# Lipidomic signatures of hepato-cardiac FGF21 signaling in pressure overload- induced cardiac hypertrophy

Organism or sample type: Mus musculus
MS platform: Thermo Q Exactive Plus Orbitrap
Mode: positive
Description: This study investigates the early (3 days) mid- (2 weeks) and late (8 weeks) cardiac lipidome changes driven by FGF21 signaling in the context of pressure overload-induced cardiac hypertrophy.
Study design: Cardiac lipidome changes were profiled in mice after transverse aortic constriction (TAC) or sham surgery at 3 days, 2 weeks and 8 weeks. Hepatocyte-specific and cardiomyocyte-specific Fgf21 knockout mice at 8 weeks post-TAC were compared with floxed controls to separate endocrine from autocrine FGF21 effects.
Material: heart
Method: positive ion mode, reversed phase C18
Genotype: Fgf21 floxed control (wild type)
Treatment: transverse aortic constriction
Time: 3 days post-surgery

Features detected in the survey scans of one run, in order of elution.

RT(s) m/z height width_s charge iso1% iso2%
357 1004.760 8.5e4 8 1 72 -
357 614.483 8.3e4 48 - - -
357 801.540 7.9e4 5 2 80 -
357 195.766 6.9e4 4 - - -
358 714.507 5.7e5 9 1 47 10
358 805.052 1.6e5 7 - - -
358 440.357 1.4e5 53 - - -
358 915.679 1.2e5 13 1 53 -
358 885.492 1.1e5 12 1 59 -
358 838.536 9.8e4 6 1 58 -
358 862.509 8.3e4 13 - - -
359 426.321 3.2e5 7 2 45 -
359 742.575 1.3e5 11 1 45 -
359 1024.677 1.2e5 7 1 65 -
359 866.521 7.6e4 10 - - -
360 851.634 4.3e5 7 1 50 18
360 889.529 1.7e5 15 1 45 -
360 872.538 1.3e5 16 - - -
360 1046.659 6.8e4 5 - - -
361 746.513 1.1e6 8 - - -
361 768.496 1.1e5 8 - - -
361 554.478 9.6e4 6 - - -
362 611.540 7.7e4 4 - - -
362 742.539 6.6e4 6 - - -
363 788.558 1.2e6 17 1 53 -
363 376.294 8.0e5 7 2 51 -
363 836.520 2.0e5 7 1 52 -
363 745.585 1.8e5 8 1 44 -
363 346.222 1.3e5 51 - - -
364 786.504 4.3e5 8 1 46 -
364 332.206 1.1e5 34 - - -
364 402.248 7.4e4 12 - - -
365 738.507 1.3e6 12 1 48 11
365 589.519 1.2e5 12 1 58 -
365 760.490 1.1e5 7 1 46 -
365 1181.752 1.1e5 8 1 64 -
365 392.263 9.7e4 15 - - -
365 316.211 7.6e4 53 - - -
365 866.574 7.5e4 7 - - -
367 353.292 3.9e5 7 2 46 -
367 777.613 1.2e5 8 - - -
368 798.504 2.2e5 8 1 55 -
368 352.232 1.1e5 17 - - -
368 432.295 9.0e4 51 - - -
368 496.420 7.5e4 50 - - -
368 300.144 7.3e4 50 - - -
369 838.572 2.4e5 6 - - -
369 318.190 1.4e5 52 - - -
369 404.263 1.4e5 50 - - -
369 360.237 1.0e5 31 - - -
369 334.222 1.0e5 30 - - -
369 852.622 7.4e4 5 - - -
369 182.190 7.1e4 50 - - -
369 422.274 6.6e4 48 - - -
370 601.519 8.5e5 6 1 37 -
370 339.289 4.6e5 10 1 29 -
370 563.503 4.1e5 6 - - -
370 695.986 3.4e5 6 - - -
370 274.273 3.2e5 55 - - -
370 814.605 2.7e5 6 - - -
370 812.520 2.4e5 5 1 55 -
370 460.268 1.8e5 19 - - -
370 718.582 1.6e5 4 - - -
370 824.542 1.5e5 6 - - -
370 874.642 1.5e5 5 1 60 -
370 214.227 1.4e5 52 - - -
370 364.232 1.3e5 30 - - -
370 388.269 1.3e5 54 - - -
370 502.315 1.3e5 16 - - -
370 390.248 1.2e5 32 - - -
370 418.279 1.1e5 18 - - -
370 406.279 1.0e5 31 - - -
370 348.237 9.5e4 52 - - -
370 402.284 9.5e4 53 - - -
370 390.284 9.0e4 52 - - -
370 474.284 8.9e4 51 - - -
370 406.243 8.1e4 12 - - -
370 420.258 7.9e4 49 - - -
370 636.496 7.8e4 7 - - -
370 430.388 7.0e4 51 - - -
370 355.283 6.9e4 50 - - -
370 408.259 6.9e4 46 - - -
372 385.273 9.5e5 7 - - -
372 584.298 7.8e5 7 - - -
372 740.559 7.3e5 14 1 51 -
372 747.516 5.9e5 7 - - -
372 566.288 5.7e5 14 - - -
372 844.584 4.0e5 17 1 55 -
372 762.507 4.0e5 5 1 44 -
372 575.503 3.7e5 5 - - -
372 627.534 3.6e5 5 - - -
372 851.590 3.5e5 5 1 53 -
372 714.543 1.2e5 7 - - -
372 302.305 1.2e5 48 - - -
372 625.519 1.2e5 6 - - -
372 288.180 6.7e4 53 - - -
374 766.574 1.6e6 8 1 45 -
374 820.582 1.0e6 6 1 60 -
374 463.991 2.9e5 6 - - -
374 290.196 8.9e4 13 - - -
376 911.561 1.3e6 11 1 62 -
376 525.380 4.9e5 10 - - -
377 560.902 5.1e5 13 2 91 -
377 188.106 2.1e5 7 - - -
379 806.817 1.2e6 10 2 88 -
379 805.576 1.0e6 10 - - -
379 188.108 5.4e5 7 - - -
381 201.763 1.7e6 9 - - -
381 805.817 8.4e5 13 - - -
381 201.515 4.9e5 10 2 34 -
381 202.017 4.4e5 10 - - -
381 764.557 1.2e6 10 - - -
383 520.508 4.1e5 10 - - -
383 226.120 3.0e5 16 - - -
385 820.581 5.0e5 8 - - -
385 637.478 4.3e5 6 - - -
386 584.298 2.1e5 9 - - -
388 354.284 2.2e5 38 - - -
388 526.431 1.1e5 20 - - -
389 844.521 3.0e5 10 1 58 -
389 728.520 2.1e5 6 - - -
389 572.436 1.8e5 17 - - -
389 424.362 1.1e5 15 - - -
389 355.283 1.0e5 14 - - -
389 496.420 9.3e4 16 - - -
390 780.554 6.2e5 11 - - -
390 577.518 5.4e5 12 1 36 -
390 776.560 2.2e5 4 - - -
390 204.977 2.0e5 8 - - -
390 172.189 1.4e5 15 - - -
390 589.518 1.4e5 7 - - -
390 208.268 1.1e5 7 - - -
391 790.539 5.8e5 8 1 45 -
391 814.536 3.7e5 8 1 55 -
391 204.855 3.5e5 10 - - -
391 803.580 2.6e5 10 - - -
391 768.554 2.3e5 4 - - -
391 831.555 2.3e5 13 - - -
391 204.852 2.2e5 12 - - -
391 698.558 2.1e5 5 - - -
391 806.322 1.9e5 5 - - -
391 730.538 1.9e5 6 - - -
391 204.983 1.9e5 8 - - -
391 802.541 1.5e5 9 - - -
391 204.980 1.2e5 12 - - -
391 205.105 1.1e5 8 - - -
391 205.103 1.0e5 7 - - -
391 172.152 9.2e4 16 - - -
392 746.512 1.5e6 9 1 43 10
392 224.128 1.1e6 10 - - -
392 828.530 3.6e5 4 1 62 -
392 208.270 1.7e5 6 - - -
392 758.560 1.6e5 9 - - -
392 789.526 1.5e5 4 - - -
392 195.122 1.5e5 7 - - -
392 854.543 1.5e5 10 - - -
392 305.302 1.2e5 18 - - -
392 214.227 1.0e5 15 - - -
392 372.222 9.8e4 15 - - -
392 222.148 9.0e4 19 - - -
392 452.394 8.6e4 12 - - -
392 369.351 7.0e4 7 - - -
392 258.279 6.6e4 14 - - -
392 776.578 3.1e5 9 - - -
392 300.201 1.3e5 16 - - -
393 194.117 3.2e5 11 - - -
393 658.539 1.1e5 6 - - -
393 690.545 8.1e4 8 - - -
394 171.185 8.8e5 6 - - -
394 752.521 3.5e5 12 1 41 -
394 283.174 1.5e5 15 - - -
394 274.164 9.8e4 9 - - -
394 206.102 8.8e4 5 - - -
395 651.534 1.4e6 22 1 47 12
395 890.638 1.0e6 11 1 62 17
395 794.597 3.4e5 16 - - -
395 774.542 3.1e5 6 1 78 -
395 290.159 9.5e4 13 - - -
395 170.096 9.0e4 10 - - -
395 614.483 8.2e4 12 - - -
395 590.426 6.8e4 5 - - -
396 923.648 3.5e5 19 1 69 -
396 937.664 2.2e5 11 1 59 -
396 212.212 2.1e5 17 - - -
396 876.620 2.1e5 10 - - -
396 399.250 1.8e5 16 - - -
396 344.227 1.7e5 11 - - -
396 949.664 1.6e5 10 - - -
396 178.159 1.5e5 13 - - -
396 528.410 1.4e5 18 - - -
396 158.154 1.3e5 39 - - -
396 180.138 1.2e5 16 - - -
396 468.389 1.2e5 14 - - -
396 182.165 1.2e5 17 - - -
396 346.222 1.1e5 11 - - -
396 516.331 1.0e5 9 - - -
396 394.352 8.5e4 12 - - -
396 242.259 8.2e4 13 - - -
396 590.522 7.6e4 8 - - -
396 186.196 6.8e4 9 - - -
